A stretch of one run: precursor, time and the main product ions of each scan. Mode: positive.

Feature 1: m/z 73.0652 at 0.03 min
m/z = 73.065; h = 100.0
m/z = 68.911; h = 10.2
m/z = 62.692; h = 12.7
m/z = 57.709; h = 10.5
m/z = 56.050; h = 27.9
m/z = 54.412; h = 10.1

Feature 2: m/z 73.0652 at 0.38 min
m/z = 73.065; h = 100.0
m/z = 67.733; h = 7.2
m/z = 61.934; h = 5.6
m/z = 59.542; h = 7.0
m/z = 57.346; h = 6.5
m/z = 56.965; h = 8.7
m/z = 56.050; h = 12.5
m/z = 55.055; h = 13.8

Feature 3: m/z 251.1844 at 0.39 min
m/z = 232.927; h = 11.3
m/z = 214.918; h = 11.0
m/z = 194.940; h = 4.2
m/z = 150.027; h = 4.3
m/z = 149.023; h = 100.0
m/z = 120.057; h = 15.3
m/z = 101.060; h = 5.5
m/z = 98.985; h = 9.6
m/z = 59.050; h = 26.8

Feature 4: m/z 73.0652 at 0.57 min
m/z = 73.065; h = 100.0
m/z = 67.027; h = 7.1
m/z = 61.823; h = 7.2
m/z = 57.034; h = 9.8
m/z = 56.050; h = 35.6
m/z = 55.055; h = 37.0

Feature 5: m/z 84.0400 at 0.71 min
m/z = 72.920; h = 18.5
m/z = 61.889; h = 14.9
m/z = 56.965; h = 39.9
m/z = 56.050; h = 100.0

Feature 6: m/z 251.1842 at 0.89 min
m/z = 232.928; h = 12.5
m/z = 214.917; h = 15.5
m/z = 194.941; h = 4.8
m/z = 186.922; h = 7.8
m/z = 177.054; h = 5.6
m/z = 149.023; h = 100.0
m/z = 120.057; h = 18.2
m/z = 101.060; h = 6.9
m/z = 98.984; h = 6.5
m/z = 59.050; h = 27.3

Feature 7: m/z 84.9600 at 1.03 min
m/z = 84.960; h = 34.5
m/z = 67.055; h = 4.0
m/z = 57.034; h = 5.7
m/z = 56.965; h = 100.0

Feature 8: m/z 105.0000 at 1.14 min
m/z = 105.003; h = 40.2
m/z = 87.994; h = 5.8
m/z = 86.993; h = 100.0
m/z = 69.983; h = 4.4
m/z = 68.983; h = 68.4
m/z = 56.965; h = 10.6

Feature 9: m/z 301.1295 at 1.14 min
m/z = 260.889; h = 11.4
m/z = 254.931; h = 9.5
m/z = 250.938; h = 19.6
m/z = 236.921; h = 40.2
m/z = 234.961; h = 11.2
m/z = 233.106; h = 19.0
m/z = 232.982; h = 18.9
m/z = 232.927; h = 62.5
m/z = 218.910; h = 62.1
m/z = 216.950; h = 25.2
m/z = 216.900; h = 23.4
m/z = 214.971; h = 10.6
m/z = 214.917; h = 100.0
m/z = 198.889; h = 9.3
m/z = 190.915; h = 11.8
m/z = 188.956; h = 17.2
m/z = 186.923; h = 18.9
m/z = 84.960; h = 61.4

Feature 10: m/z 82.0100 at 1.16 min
m/z = 80.035; h = 27.8
m/z = 71.030; h = 100.0
m/z = 58.999; h = 9.5
m/z = 56.965; h = 16.0

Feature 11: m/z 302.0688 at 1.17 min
m/z = 274.942; h = 24.4
m/z = 257.160; h = 13.0
m/z = 256.931; h = 32.4
m/z = 250.938; h = 27.4
m/z = 236.921; h = 27.1
m/z = 234.961; h = 37.1
m/z = 233.106; h = 33.1
m/z = 232.982; h = 26.6
m/z = 232.928; h = 90.1
m/z = 218.911; h = 29.1
m/z = 216.951; h = 53.1
m/z = 216.901; h = 32.1
m/z = 215.095; h = 24.7
m/z = 214.917; h = 100.0
m/z = 198.890; h = 12.1
m/z = 186.923; h = 30.8
m/z = 158.927; h = 11.9
m/z = 84.960; h = 98.8

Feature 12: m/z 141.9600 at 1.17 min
m/z = 130.010; h = 10.0
m/z = 119.054; h = 4.1
m/z = 119.019; h = 7.6
m/z = 118.035; h = 9.0
m/z = 113.964; h = 38.8
m/z = 102.022; h = 11.0
m/z = 101.025; h = 20.9
m/z = 100.024; h = 94.9
m/z = 95.086; h = 6.1
m/z = 88.953; h = 47.8
m/z = 87.956; h = 4.4
m/z = 86.956; h = 6.2
m/z = 84.960; h = 13.6
m/z = 84.012; h = 10.2
m/z = 83.015; h = 20.6
m/z = 82.014; h = 100.0
m/z = 72.938; h = 9.8
m/z = 56.965; h = 13.2

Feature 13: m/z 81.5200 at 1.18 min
m/z = 72.028; h = 9.5
m/z = 71.030; h = 100.0
m/z = 62.024; h = 4.5
m/z = 60.958; h = 12.3
m/z = 58.998; h = 8.4
m/z = 56.965; h = 34.3

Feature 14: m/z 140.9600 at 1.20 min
m/z = 118.035; h = 9.9
m/z = 113.963; h = 10.7
m/z = 101.025; h = 6.8
m/z = 100.024; h = 89.7
m/z = 95.086; h = 4.0
m/z = 86.964; h = 5.5
m/z = 86.956; h = 11.1
m/z = 84.960; h = 10.1
m/z = 83.015; h = 5.8
m/z = 82.014; h = 100.0
m/z = 56.965; h = 8.6

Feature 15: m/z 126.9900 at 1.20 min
m/z = 118.035; h = 7.6
m/z = 110.009; h = 75.9
m/z = 109.028; h = 4.3
m/z = 105.038; h = 7.3
m/z = 105.003; h = 50.7
m/z = 100.024; h = 96.1
m/z = 91.023; h = 4.8
m/z = 86.993; h = 100.0
m/z = 85.963; h = 5.3
m/z = 84.960; h = 18.8
m/z = 84.015; h = 4.4
m/z = 82.014; h = 93.0
m/z = 68.983; h = 42.0
m/z = 56.965; h = 9.4

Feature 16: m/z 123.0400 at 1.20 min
m/z = 106.004; h = 6.3
m/z = 105.003; h = 69.2
m/z = 88.023; h = 5.3
m/z = 87.994; h = 9.1
m/z = 86.993; h = 100.0
m/z = 79.018; h = 18.6
m/z = 70.013; h = 9.3
m/z = 68.983; h = 24.1
m/z = 56.965; h = 7.9

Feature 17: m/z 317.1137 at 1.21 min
m/z = 295.014; h = 5.3
m/z = 272.067; h = 5.4
m/z = 258.943; h = 5.6
m/z = 250.939; h = 23.2
m/z = 248.901; h = 14.6
m/z = 247.121; h = 20.2
m/z = 232.927; h = 87.8
m/z = 230.948; h = 6.7
m/z = 230.890; h = 8.6
m/z = 216.950; h = 19.1
m/z = 214.917; h = 100.0
m/z = 204.933; h = 21.7
m/z = 188.954; h = 6.5
m/z = 186.923; h = 27.0
m/z = 168.085; h = 4.1
m/z = 158.928; h = 7.5
m/z = 84.960; h = 32.4

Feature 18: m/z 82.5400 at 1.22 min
m/z = 80.035; h = 27.9
m/z = 72.028; h = 6.6
m/z = 71.030; h = 100.0
m/z = 62.024; h = 5.6
m/z = 58.998; h = 9.8

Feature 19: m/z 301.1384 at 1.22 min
m/z = 301.140; h = 59.2
m/z = 254.931; h = 8.6
m/z = 250.939; h = 21.6
m/z = 236.920; h = 69.1
m/z = 233.106; h = 12.2
m/z = 232.983; h = 24.4
m/z = 232.927; h = 88.9
m/z = 218.910; h = 76.7
m/z = 216.951; h = 12.5
m/z = 216.900; h = 22.3
m/z = 214.972; h = 9.2
m/z = 214.917; h = 100.0
m/z = 198.890; h = 9.5
m/z = 190.915; h = 12.1
m/z = 188.956; h = 9.5
m/z = 186.922; h = 26.9
m/z = 158.929; h = 7.8
m/z = 84.960; h = 68.8

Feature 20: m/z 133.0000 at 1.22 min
m/z = 132.998; h = 4.4
m/z = 105.003; h = 7.7
m/z = 97.992; h = 11.7
m/z = 86.993; h = 14.7
m/z = 68.983; h = 5.2
m/z = 56.965; h = 100.0

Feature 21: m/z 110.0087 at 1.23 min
m/z = 88.023; h = 27.9
m/z = 79.018; h = 42.5
m/z = 70.013; h = 13.4
m/z = 56.965; h = 100.0

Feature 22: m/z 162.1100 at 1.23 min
m/z = 162.112; h = 15.2
m/z = 125.986; h = 12.1
m/z = 102.970; h = 5.4
m/z = 84.960; h = 100.0

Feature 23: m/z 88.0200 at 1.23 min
m/z = 88.023; h = 6.9
m/z = 79.018; h = 13.4
m/z = 70.013; h = 5.0
m/z = 56.965; h = 100.0

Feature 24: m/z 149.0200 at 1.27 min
m/z = 149.023; h = 89.3
m/z = 131.019; h = 7.4
m/z = 130.016; h = 4.7
m/z = 121.028; h = 11.7
m/z = 102.970; h = 4.2
m/z = 84.960; h = 100.0
m/z = 73.065; h = 7.6
m/z = 71.952; h = 5.4
m/z = 59.050; h = 4.6

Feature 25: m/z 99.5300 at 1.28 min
m/z = 88.023; h = 23.0
m/z = 82.014; h = 4.4
m/z = 79.018; h = 47.4
m/z = 70.013; h = 14.3
m/z = 56.965; h = 100.0

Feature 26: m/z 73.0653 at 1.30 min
m/z = 73.065; h = 16.8
m/z = 58.066; h = 4.9
m/z = 56.965; h = 100.0
m/z = 55.055; h = 4.8

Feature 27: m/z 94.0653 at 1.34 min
m/z = 94.065; h = 75.9
m/z = 82.014; h = 20.7
m/z = 80.035; h = 21.4
m/z = 77.009; h = 6.4
m/z = 72.028; h = 7.3
m/z = 71.030; h = 100.0
m/z = 62.024; h = 5.5
m/z = 58.998; h = 9.8
m/z = 56.966; h = 7.2

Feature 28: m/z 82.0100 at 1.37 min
m/z = 80.035; h = 18.3
m/z = 71.030; h = 100.0
m/z = 58.998; h = 7.2
m/z = 56.965; h = 8.4

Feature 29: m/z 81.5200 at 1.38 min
m/z = 79.055; h = 22.4
m/z = 72.028; h = 13.5
m/z = 71.030; h = 100.0
m/z = 60.958; h = 7.4
m/z = 56.966; h = 44.0

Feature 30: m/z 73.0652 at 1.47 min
m/z = 73.065; h = 79.9
m/z = 60.263; h = 6.8
m/z = 60.237; h = 6.1
m/z = 56.965; h = 100.0
m/z = 56.050; h = 32.5
m/z = 55.055; h = 31.6
m/z = 52.787; h = 6.1

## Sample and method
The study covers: Bacteria, Fungi
Instrument: Q Exactive Plus
Preparation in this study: Swabs preserved in 50% ethanol; HPLC-MS/MS on Q Exactive, XBridge BEH Shield RP18 column, water/acetonitrile with 0.1% formic acid, positive mode, HCD MS2; Compound Discoverer processing.
Study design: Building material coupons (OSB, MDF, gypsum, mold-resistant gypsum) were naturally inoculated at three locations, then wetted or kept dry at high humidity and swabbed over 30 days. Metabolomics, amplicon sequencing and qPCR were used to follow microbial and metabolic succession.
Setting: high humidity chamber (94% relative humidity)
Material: building material coupon swab
Title: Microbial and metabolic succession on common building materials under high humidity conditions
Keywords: metabolomics, built environment
MassIVE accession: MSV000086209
